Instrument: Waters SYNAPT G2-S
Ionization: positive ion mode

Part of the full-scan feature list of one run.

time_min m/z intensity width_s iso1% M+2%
0.43 296.905 4.5e2 24 - -
0.43 101.964 1.9e2 16 - -
0.62 161.980 1.6e3 33 - -
0.76 144.066 1.6e3 17 - -
0.76 159.076 7.2e2 28 - -
0.84 145.050 1.7e3 17 - -
0.84 226.069 1.4e3 13 - -
0.84 164.071 1.3e3 20 - -
0.90 112.039 1.9e3 20 - -
0.90 134.060 1.7e3 17 - -
0.90 173.961 1.1e3 15 - -
0.90 241.081 1.0e3 12 - -
0.90 122.024 8.6e2 17 - -
0.90 145.967 8.0e2 15 - -
0.90 347.031 5.5e2 28 - -
0.90 131.951 4.5e2 43 - -
0.98 149.021 1.8e3 20 - -
0.98 384.187 1.6e3 20 - -
0.98 110.035 1.6e3 15 - -
0.98 311.074 1.3e3 20 - -
0.98 364.063 9.4e2 15 - -
0.98 224.053 8.8e2 15 - -
0.98 177.957 6.8e2 40 - -
0.98 170.043 6.2e2 25 - -
0.98 308.084 5.6e2 20 - -
0.98 102.013 5.1e2 44 - -
0.98 234.907 4.5e2 28 - -
0.98 196.963 4.4e2 45 - -
0.98 140.035 3.5e2 25 - -
1.04 204.063 1.9e3 23 - -
1.04 384.114 1.9e3 43 27 -
1.04 124.991 1.9e3 16 - -
1.04 303.071 1.6e3 20 - -
1.04 133.084 1.4e3 28 - -
1.04 168.981 1.4e3 16 - -
1.04 177.066 1.3e3 20 - -
1.04 194.081 1.2e3 28 - -
1.04 353.084 1.0e3 20 - -
1.04 230.102 1.0e3 16 - -
1.04 227.139 1.0e3 15 - -
1.04 261.094 9.8e2 16 - -
1.04 123.055 9.6e2 25 - -
1.04 356.170 9.4e2 16 - -
1.04 172.097 8.0e2 24 - -
1.04 150.971 6.6e2 36 - -
1.04 232.984 2.9e2 33 - -
1.10 256.092 1.2e3 20 - -
1.10 270.108 1.1e3 25 - -
1.10 208.061 8.0e2 28 - -
1.10 193.930 7.7e2 43 - -
1.10 269.111 7.1e2 15 - -
1.10 184.097 7.1e2 23 - -
1.10 226.107 6.9e2 16 - -
1.10 186.992 6.7e2 36 - -
1.10 153.912 5.7e2 43 - -
1.18 198.075 1.7e3 20 - -
1.18 139.989 6.0e2 36 - -
1.18 254.100 3.7e2 20 - -
1.23 149.071 1.9e3 16 - -
1.23 222.038 1.8e3 16 - -
1.23 267.077 1.7e3 20 - -
1.23 143.034 1.6e3 25 - -
1.23 348.068 1.3e3 16 - -
1.23 210.075 1.1e3 25 - -
1.23 264.974 1.0e3 12 - -
1.23 309.082 4.2e2 28 - -
1.23 375.187 3.8e2 21 - -
1.23 125.986 3.8e2 36 - -
1.23 169.907 3.2e2 25 - -
1.23 110.009 3.1e2 16 - -
1.31 215.103 1.1e3 20 - -
1.31 209.939 4.5e2 31 - -
1.31 165.015 4.3e2 16 - -
1.31 115.966 4.2e2 28 - -
1.31 166.959 2.9e2 23 - -
1.37 166.123 1.8e3 16 - -
1.37 117.058 1.7e3 13 - -
1.37 231.160 7.5e2 36 - -
1.37 143.002 7.2e2 28 - -
1.37 135.056 5.4e2 28 - -
1.37 138.964 3.7e2 20 - -
1.45 145.049 1.5e3 20 - -
1.45 124.991 9.2e2 12 - -
1.45 192.949 5.9e2 23 - -
1.45 114.972 5.4e2 25 - -
1.51 413.265 1.1e3 48 30 -
1.51 164.986 7.4e2 40 - -
1.51 287.100 6.8e2 48 - -
1.51 250.900 6.1e2 28 - -
1.51 181.933 6.1e2 28 - -
1.51 112.956 5.9e2 36 - -
1.51 322.038 5.5e2 31 - -
1.51 126.972 4.8e2 44 - -
1.51 209.927 4.7e2 20 - -
1.51 117.935 4.5e2 36 - -
1.51 238.001 4.0e2 23 - -
1.51 385.118 3.7e2 28 - -
1.56 190.933 1.9e3 31 - -
1.56 155.082 1.8e3 15 - -
1.56 137.988 1.7e3 52 - -
1.56 268.910 1.5e3 33 - -
1.56 191.941 8.9e2 43 - -
1.56 169.061 7.1e2 16 - -
1.56 151.922 7.0e2 40 - -
1.56 130.967 6.8e2 40 - -
1.56 236.939 5.7e2 16 - -
1.56 100.957 4.6e2 25 - -
1.64 242.046 1.5e3 15 - -
1.64 197.066 1.5e3 29 - -
1.64 187.108 1.3e3 20 - -
1.64 264.975 9.3e2 15 - -
1.78 191.082 1.9e3 34 - -
1.78 124.076 1.6e3 34 - -
1.84 339.070 1.8e3 40 - -
1.84 233.093 1.6e3 20 - -
1.84 162.091 1.5e3 24 - -
1.84 168.102 1.2e3 37 - -
1.92 236.129 1.9e3 29 - -
1.92 408.127 1.9e3 24 - -
1.92 410.144 1.8e3 34 - -
1.92 394.113 1.8e3 49 - -
1.92 294.134 1.7e3 25 - -
1.98 278.102 1.8e3 46 - -
1.98 264.123 1.8e3 29 - -
1.98 161.060 1.7e3 66 - -
1.98 250.071 1.7e3 25 - -
1.98 427.118 1.5e3 33 - -
1.98 301.120 1.5e3 21 - -
1.98 398.146 1.4e3 21 - -
2.04 306.136 1.6e3 25 - -
2.04 443.152 1.6e3 37 - -
2.04 216.102 1.6e3 54 - -
2.04 259.113 1.6e3 29 - -
2.04 415.154 1.5e3 41 - -
2.04 121.065 1.4e3 37 - -
2.04 307.131 1.4e3 21 - -
2.04 201.057 1.4e3 21 - -
2.12 247.095 1.7e3 74 - -
2.12 274.107 1.5e3 29 - -
2.12 145.065 1.4e3 58 - -
2.12 211.095 1.4e3 63 - -
2.18 228.067 1.8e3 49 - -
2.18 343.137 1.7e3 53 - -
2.18 479.117 1.1e3 32 - -
2.26 322.132 1.5e3 34 - -
2.32 353.121 1.8e3 29 - -
2.32 355.135 1.5e3 62 - -
2.32 277.105 1.3e3 37 - -
2.32 493.129 1.3e3 20 - -
2.41 235.095 1.4e3 73 - -
2.41 325.161 1.1e3 25 - -
2.46 141.091 1.9e3 12 - -
2.46 428.195 1.8e3 29 - -
2.46 191.106 1.7e3 44 - -
2.46 265.104 1.4e3 49 - -
2.46 189.054 1.1e3 40 - -
2.46 305.097 1.0e3 32 - -
2.52 235.132 1.9e3 12 - -
2.52 232.028 1.6e3 20 - -
2.52 453.135 1.5e3 36 - -
2.60 371.130 1.7e3 42 - -
2.60 453.171 1.4e3 29 - -
2.60 465.137 1.1e3 37 - -
2.60 301.074 9.4e2 69 - -
2.60 411.124 9.1e2 25 - -
2.66 152.986 1.8e3 29 - -
2.66 121.065 1.7e3 20 - -
2.66 469.202 1.6e3 74 - -
2.66 329.214 1.3e3 37 - -
2.66 110.976 1.3e3 24 - -
2.66 201.956 1.3e3 53 - -
2.66 467.152 1.2e3 24 - -
2.66 295.151 1.2e3 69 - -
2.66 161.096 1.1e3 74 - -
2.66 421.146 9.6e2 52 - -
2.66 128.062 8.8e2 45 - -
2.66 167.107 8.3e2 29 - -
2.74 417.115 1.3e3 40 - -
2.74 219.101 1.0e3 45 - -
2.80 131.086 1.1e3 49 - -
2.80 279.093 1.1e3 41 - -
2.80 141.070 6.4e2 57 - -
2.88 195.033 1.6e3 25 - -
2.88 175.148 1.2e3 50 - -
2.88 299.091 1.1e3 32 - -
2.88 287.087 9.0e2 32 - -
2.94 229.085 6.6e2 15 - -
3.00 469.167 1.4e3 25 - -
3.00 243.063 1.3e3 64 - -
3.00 280.115 9.4e2 32 - -
3.00 307.151 9.1e2 32 - -
3.00 483.183 7.2e2 37 - -
3.00 217.123 5.2e2 32 - -
3.00 316.117 4.2e2 35 - -
3.08 195.101 1.4e3 20 - -
3.08 277.104 1.0e3 25 - -
3.08 242.080 6.7e2 53 - -
3.08 247.061 5.0e2 41 - -
3.08 485.198 4.5e2 20 - -
3.08 232.997 3.7e2 33 - -
3.14 159.117 1.9e3 17 - -
3.14 147.117 1.6e3 20 - -
3.14 193.049 1.6e3 24 - -
3.14 157.101 1.3e3 45 - -
3.14 173.132 1.2e3 28 - -
3.14 135.117 1.2e3 28 - -
3.14 253.142 1.1e3 20 - -
3.14 249.149 1.1e3 21 - -
3.14 175.112 1.1e3 28 - -
3.14 143.085 8.5e2 28 - -
3.14 214.987 5.3e2 65 - -
3.14 187.075 5.1e2 48 - -
3.22 251.125 1.6e3 21 - -
3.22 454.210 9.4e2 28 - -
3.22 373.087 6.9e2 40 - -
3.22 233.153 4.7e2 32 - -
3.22 116.976 4.6e2 172 - -
3.28 136.931 1.4e3 174 - -
3.28 401.117 1.2e3 15 - -
3.28 429.116 8.1e2 44 - -
3.28 141.019 5.4e2 40 - -
3.36 229.141 1.2e3 45 - -
3.36 288.124 7.6e2 48 - -
3.36 239.957 5.5e2 48 - -
3.36 179.107 4.6e2 32 - -
3.41 257.081 1.3e3 23 - -
3.41 469.180 1.3e3 15 - -
3.41 102.013 1.1e3 202 - -
3.47 269.136 1.7e3 20 - -
3.47 227.070 6.7e2 37 - -
3.47 222.111 4.7e2 28 - -
3.47 221.153 3.2e2 25 - -
3.55 401.141 9.6e2 25 - -
3.55 271.151 9.1e2 56 - -
3.55 289.105 7.5e2 16 - -
3.55 465.137 7.3e2 56 - -
3.55 261.111 5.3e2 32 - -
3.55 341.155 4.1e2 33 - -
3.61 249.111 1.8e3 28 - -
3.61 231.100 1.2e3 77 - -
3.61 505.129 1.1e3 36 - -
3.61 213.023 1.0e3 20 - -
3.61 267.157 1.0e3 16 - -
3.61 279.122 8.7e2 13 - -
3.61 304.118 5.1e2 32 - -
3.61 184.885 4.2e2 45 - -
3.61 309.082 3.4e2 36 - -
3.69 305.100 1.0e3 13 - -
3.69 431.134 5.6e2 36 - -
3.69 259.093 4.6e2 28 - -
3.69 375.105 4.4e2 32 - -
3.75 421.109 1.9e3 25 - -
3.75 269.136 1.8e3 20 - -
3.75 199.180 1.8e3 20 - -
3.75 295.188 1.8e3 16 - -
3.75 443.155 1.1e3 25 - -
3.83 326.196 1.4e3 32 - -
3.83 423.124 1.3e3 28 - -
3.83 321.093 1.1e3 28 - -
3.83 266.108 6.9e2 20 - -
3.83 277.142 4.3e2 56 - -
3.88 399.162 1.6e3 16 - -
3.88 357.150 5.9e2 36 - -
3.88 220.112 3.0e2 32 - -
3.94 311.146 1.6e3 15 - -
3.94 287.087 8.5e2 33 - -
3.94 279.157 3.6e2 28 - -
4.02 349.095 1.3e3 21 - -
4.02 221.115 1.1e3 20 - -
4.02 291.121 8.3e2 15 - -
4.02 281.070 7.8e2 23 - -
4.02 182.058 6.8e2 161 - -
4.02 331.115 6.0e2 28 - -
4.08 257.136 1.4e3 21 - -
4.08 273.111 7.2e2 76 - -
4.08 477.134 4.0e2 36 - -
4.16 232.997 1.8e3 33 - -
4.16 159.117 1.7e3 21 - -
4.16 128.062 1.6e3 21 - -
4.16 145.101 1.5e3 17 - -
4.16 143.085 1.5e3 17 - -
4.16 179.064 1.4e3 17 - -
4.16 133.101 1.4e3 32 - -
4.16 131.086 1.3e3 17 - -
4.16 109.102 1.2e3 24 - -
4.16 413.142 1.1e3 25 - -
4.16 351.141 1.1e3 24 - -
4.16 523.252 1.0e3 36 - -
4.16 187.112 1.0e3 20 - -
4.16 132.081 8.4e2 37 - -
4.16 207.138 7.9e2 40 - -
4.16 281.136 7.0e2 37 - -
4.16 151.112 6.5e2 96 - -
4.16 196.976 6.4e2 56 - -
4.16 353.116 6.2e2 32 - -
4.16 217.122 5.0e2 48 - -
4.16 447.162 4.1e2 25 - -
4.16 170.997 3.6e2 53 - -
4.16 177.091 3.2e2 41 - -
4.22 354.228 1.2e3 32 - -
4.22 195.137 1.0e3 20 - -
4.30 471.219 1.7e3 20 - -
4.30 355.172 1.2e3 28 - -
4.30 337.162 4.9e2 33 - -
4.30 367.134 4.6e2 16 - -
4.30 150.915 4.6e2 73 - -
4.30 235.092 3.6e2 40 - -
4.30 273.167 3.5e2 76 - -
4.30 223.907 3.4e2 92 - -
4.35 451.153 1.4e3 20 - -
4.35 149.132 1.2e3 20 - -
4.35 163.075 1.2e3 16 - -
4.35 233.152 1.2e3 28 - -
4.35 301.162 9.2e2 28 - -
4.35 251.163 5.5e2 40 - -
4.35 261.113 3.2e2 23 - -
4.41 229.123 1.4e3 15 - -
4.41 287.100 5.6e2 84 - -
4.41 251.095 5.1e2 20 - -
4.41 483.090 4.9e2 23 - -
4.41 181.069 4.6e2 37 - -
4.49 453.208 9.6e2 33 18 -
4.49 214.985 4.4e2 20 - -
4.49 197.916 4.4e2 23 - -
4.49 266.915 3.5e2 73 - -
4.55 158.961 9.4e2 92 - -
4.55 138.990 4.5e2 117 - -
4.55 179.918 3.7e2 60 - -
4.55 101.940 3.6e2 84 - -
4.55 309.080 2.9e2 56 - -
4.63 229.141 1.7e3 23 - -
4.63 307.153 6.1e2 20 - -
4.63 222.959 5.5e2 154 - -
4.63 431.129 5.3e2 48 - -
4.63 239.958 4.4e2 61 - -
4.63 130.008 3.3e2 63 - -
4.63 486.232 2.9e2 28 - -
4.63 215.125 2.9e2 53 - -
4.63 124.087 2.2e2 44 - -
4.69 457.204 1.1e3 16 - -
4.69 107.086 8.2e2 15 - -
4.69 138.964 7.5e2 129 - -
4.69 229.087 5.4e2 23 - -
4.69 219.033 3.8e2 25 - -
4.69 265.104 3.7e2 59 - -
4.69 129.015 2.9e2 76 - -
4.69 114.965 2.8e2 68 - -
4.69 479.186 2.5e2 23 - -
4.76 203.107 1.2e3 20 - -
4.76 269.911 8.4e2 91 - -
4.76 209.927 7.4e2 101 - -
4.76 193.131 6.5e2 15 - -
4.76 179.990 6.4e2 157 - -
4.76 114.971 6.2e2 189 - -
4.76 149.907 5.8e2 93 - -
4.76 357.842 3.8e2 69 - -
4.76 201.164 2.5e2 32 - -
4.82 125.096 1.4e3 15 - -
4.82 370.221 5.9e2 25 - -
4.82 411.164 4.8e2 23 - -
4.82 318.227 4.2e2 23 - -
4.82 245.117 2.7e2 35 - -
4.82 219.930 2.5e2 20 - -
4.88 126.971 1.3e3 149 - -
4.88 209.116 1.1e3 20 - -
4.88 180.102 1.0e3 20 - -
4.88 177.055 9.2e2 40 - -
4.88 289.103 8.8e2 28 - -
4.88 285.073 7.0e2 16 - -
4.88 383.131 3.8e2 40 - -
4.88 180.986 3.2e2 43 - -
4.88 220.935 2.9e2 56 - -
4.88 116.951 2.5e2 51 - -
4.88 222.112 2.3e2 28 - -
4.96 297.167 1.8e3 25 - -
4.96 125.986 1.3e3 291 - -
4.96 235.169 1.1e3 23 - -
4.96 117.935 8.9e2 149 - -
4.96 141.959 6.2e2 186 - -
4.96 279.864 5.1e2 81 - -
4.96 196.913 4.8e2 64 - -
4.96 103.009 2.9e2 36 - -
4.96 128.062 2.6e2 28 - -
5.02 407.165 1.8e3 16 - -
5.02 151.922 1.2e3 121 - -
5.02 159.957 7.6e2 76 - -
5.02 217.159 6.6e2 20 - -
5.02 227.884 6.3e2 64 - -
5.02 166.959 4.9e2 165 - -
5.02 216.941 4.4e2 56 - -
5.02 193.918 3.8e2 71 - -
5.02 242.080 3.6e2 52 - -
5.09 208.944 1.8e3 96 - -
5.09 191.941 1.7e3 140 - -
5.09 218.928 1.2e3 104 - -
5.09 133.065 8.9e2 28 - -
5.09 192.932 4.9e2 23 - -
5.09 124.956 4.5e2 91 - -
5.09 177.957 4.5e2 59 - -
5.09 201.886 3.9e2 33 - -
